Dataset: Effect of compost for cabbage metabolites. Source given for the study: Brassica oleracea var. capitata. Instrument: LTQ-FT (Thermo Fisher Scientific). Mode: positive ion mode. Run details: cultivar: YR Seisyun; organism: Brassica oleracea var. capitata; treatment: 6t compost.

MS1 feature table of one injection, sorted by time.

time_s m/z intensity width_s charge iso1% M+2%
1645 1495.758 1.5e4 132 - - -
1645 833.518 1.0e4 31 - - -
1645 1123.601 1.0e4 55 1 86 -
1645 811.439 1.0e4 66 - - -
1645 1118.764 9.4e3 60 - - -
1648 188.016 1.9e4 39 - - -
1652 189.018 1.3e4 53 - - -
1652 1102.620 1.3e4 24 - - -
1652 195.087 7.8e3 45 - - -
1654 1104.705 1.2e4 28 - - -
1654 850.542 8.2e3 18 - - -
1656 381.035 3.0e4 53 1 15 -
1656 810.938 1.5e4 225 - - -
1656 379.029 1.2e4 44 - - -
1656 609.235 8.3e3 23 - - -
1656 540.927 7.9e3 55 - - -
1658 266.233 4.2e4 15 - - -
1658 188.019 2.0e4 23 - - -
1658 540.604 1.0e4 16 - - -
1658 1123.719 8.1e3 24 - - -
1661 551.351 2.3e4 61 - - -
1661 559.865 8.2e3 17 - - -
1663 249.206 1.6e4 46 - - -
1663 1101.763 8.3e3 23 - - -
1665 324.207 1.5e4 18 - - -
1667 818.913 1.8e4 125 - - -
1667 308.000 1.5e4 17 - - -
1667 610.295 1.3e4 32 - - -
1669 378.039 4.8e4 100 - - -
1669 380.037 1.8e4 36 - - -
1669 142.097 1.1e4 34 - - -
1671 811.400 2.4e4 33 - - -
1671 224.185 1.4e4 11 - - -
1671 405.209 9.6e3 44 - - -
1673 117.590 1.1e4 21 - - -
1676 249.206 1.8e4 19 - - -
1676 309.997 1.4e4 140 - - -
1676 199.029 1.4e4 64 - - -
1678 223.545 8.7e3 12 - - -
1680 818.412 2.3e4 102 - - -
1680 188.016 1.9e4 22 - - -
1680 810.954 8.8e3 75 - - -
1682 382.029 2.2e4 50 - - -
1682 224.185 1.3e4 8 - - -
1684 811.904 1.1e4 21 - - -
1684 223.543 9.9e3 15 - - -
1684 304.646 9.4e3 22 - - -
1686 381.035 3.0e4 13 - - -
1686 189.015 1.4e4 190 - - -
1686 188.021 9.4e3 40 - - -
1688 812.417 1.6e4 36 - - -
1688 1141.662 9.8e3 22 - - -
1688 405.201 8.0e3 51 - - -
1690 224.185 2.1e4 26 - - -
1692 382.029 2.3e4 20 - - -
1692 308.000 1.8e4 15 - - -
1692 726.325 1.0e4 57 - - -
1692 143.118 9.9e3 28 - - -
1692 608.266 9.3e3 20 - - -
1694 833.518 1.0e4 47 - - -
1694 324.206 8.9e3 19 - - -
1694 1123.717 8.4e3 18 - - -
1696 811.877 1.2e4 22 - - -
1696 609.233 8.2e3 45 - - -
1698 611.263 7.9e3 30 - - -
1700 188.016 2.2e4 43 - - -
1700 249.206 1.7e4 18 - - -
1700 117.590 1.5e4 34 - - -
1700 818.397 1.2e4 19 - - -
1700 304.644 7.6e3 81 - - -
1703 380.037 1.5e4 24 - - -
1703 1118.764 7.9e3 27 1 83 -
1705 381.035 3.2e4 17 - - -
1707 188.019 1.7e4 53 - - -
1709 241.074 1.1e4 15 - - -
1709 360.150 8.5e3 13 - - -
1711 308.000 1.7e4 17 - - -
1711 223.543 1.3e4 15 - - -
1711 239.212 9.0e3 70 - - -
1713 199.029 1.5e4 28 - - -
1713 1124.725 1.2e4 15 - - -
1716 381.035 3.7e4 16 - - -
1716 540.604 1.4e4 36 - - -
1716 142.097 1.1e4 26 - - -
1718 224.185 1.6e4 9 - - -
1720 539.631 1.7e4 13 - - -
1720 405.209 1.0e4 22 - - -
1720 241.074 7.7e3 17 - - -
1724 610.273 2.1e4 215 - - -
1724 382.029 2.0e4 11 - - -
1724 1124.601 8.3e3 28 - - -
1726 198.185 1.2e4 56 - - -
1726 195.087 9.1e3 24 - - -
1729 224.185 1.6e4 11 - - -
1729 812.419 1.6e4 44 - - -
1729 1118.762 9.3e3 17 - - -
1731 269.812 1.2e4 15 - - -
1731 359.747 1.1e4 24 - - -
1733 381.035 3.2e4 24 - - -
1733 382.029 2.1e4 21 - - -
